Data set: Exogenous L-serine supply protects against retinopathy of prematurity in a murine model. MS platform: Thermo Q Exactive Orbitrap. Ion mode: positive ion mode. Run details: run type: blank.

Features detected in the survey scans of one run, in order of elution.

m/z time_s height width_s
440.837 1314 1.5e4 25
74.085 1314 1.3e4 42
146.948 1314 1.1e4 75
312.891 1314 1.1e4 39
524.820 1314 8.0e3 20
87.044 1314 6.8e3 69
542.856 1314 6.5e3 17
334.873 1315 2.6e4 28
224.912 1315 2.0e4 31
518.786 1315 1.6e4 29
206.024 1315 1.3e4 62
308.855 1315 1.1e4 35
624.750 1315 8.3e3 17
480.856 1315 8.1e3 29
358.853 1315 7.9e3 25
564.838 1315 6.7e3 15
176.147 1315 5.7e3 35
308.885 1316 1.3e4 50
144.063 1316 1.1e4 47
456.811 1316 1.0e4 31
156.102 1316 6.6e3 65
200.073 1316 6.3e3 51
144.138 1316 5.9e3 49
414.820 1318 6.2e3 12
93.041 1318 6.1e3 50
276.107 1318 6.1e3 68
496.795 1318 5.8e3 12
105.954 1320 3.4e4 18
102.055 1320 6.1e3 7
150.055 1320 5.6e3 45
114.111 1322 1.5e4 172
390.831 1322 1.3e4 32
374.857 1322 9.5e3 32
146.948 1322 9.3e3 24
353.935 1322 8.4e3 58
144.896 1322 8.2e3 7
157.028 1322 7.4e3 39
105.045 1322 7.0e3 64
456.802 1322 6.9e3 42
190.050 1322 6.8e3 22
267.108 1322 6.7e3 66
328.865 1322 6.3e3 15
262.050 1322 5.6e3 53
144.951 1323 2.2e4 22
134.117 1323 1.2e4 169
69.034 1323 7.5e3 36
350.838 1323 5.7e3 10
178.873 1325 8.6e3 42
186.911 1325 7.4e3 52
217.154 1326 6.2e3 30
78.338 1326 5.9e3 19
184.060 1327 7.7e3 185
73.065 1327 5.8e3 43
340.833 1329 8.5e3 39
84.440 1329 7.1e3 80
472.776 1329 6.2e3 18
202.917 1330 6.0e3 47
221.756 1330 5.6e3 51
268.892 1331 2.7e4 93
242.913 1331 6.1e3 19
218.895 1333 4.3e4 94
323.001 1333 2.6e4 55
284.866 1333 2.6e4 46
365.047 1333 1.5e4 36
324.859 1333 1.5e4 39
112.095 1333 1.0e4 232
406.804 1333 1.0e4 29
512.769 1333 6.8e3 18
103.087 1333 6.6e3 57
159.007 1333 5.8e3 21
242.878 1333 5.8e3 24
145.133 1333 5.7e3 71
84.912 1334 2.3e4 36
300.840 1334 1.1e4 39
264.085 1334 7.4e3 12
181.118 1334 6.9e3 30
293.062 1334 6.7e3 43
114.066 1336 6.5e3 42
246.023 1336 6.0e3 28
180.903 1337 9.2e3 76
218.907 1337 9.2e3 36
154.133 1337 7.1e3 48
126.066 1337 5.8e3 26
234.869 1338 1.7e4 39
349.073 1338 8.0e3 42
153.091 1338 6.2e3 31
247.108 1340 1.2e4 44
86.909 1340 7.8e3 38
213.159 1340 5.6e3 39
251.032 1340 5.6e3 55
247.042 1341 1.0e4 24
299.019 1341 7.3e3 15
202.885 1341 7.1e3 29
169.094 1343 4.4e4 18
194.876 1343 6.5e3 28
166.086 1343 6.1e3 39
185.068 1344 1.4e4 14
256.891 1344 1.0e4 101
144.950 1345 2.3e4 10
337.032 1345 8.9e3 14
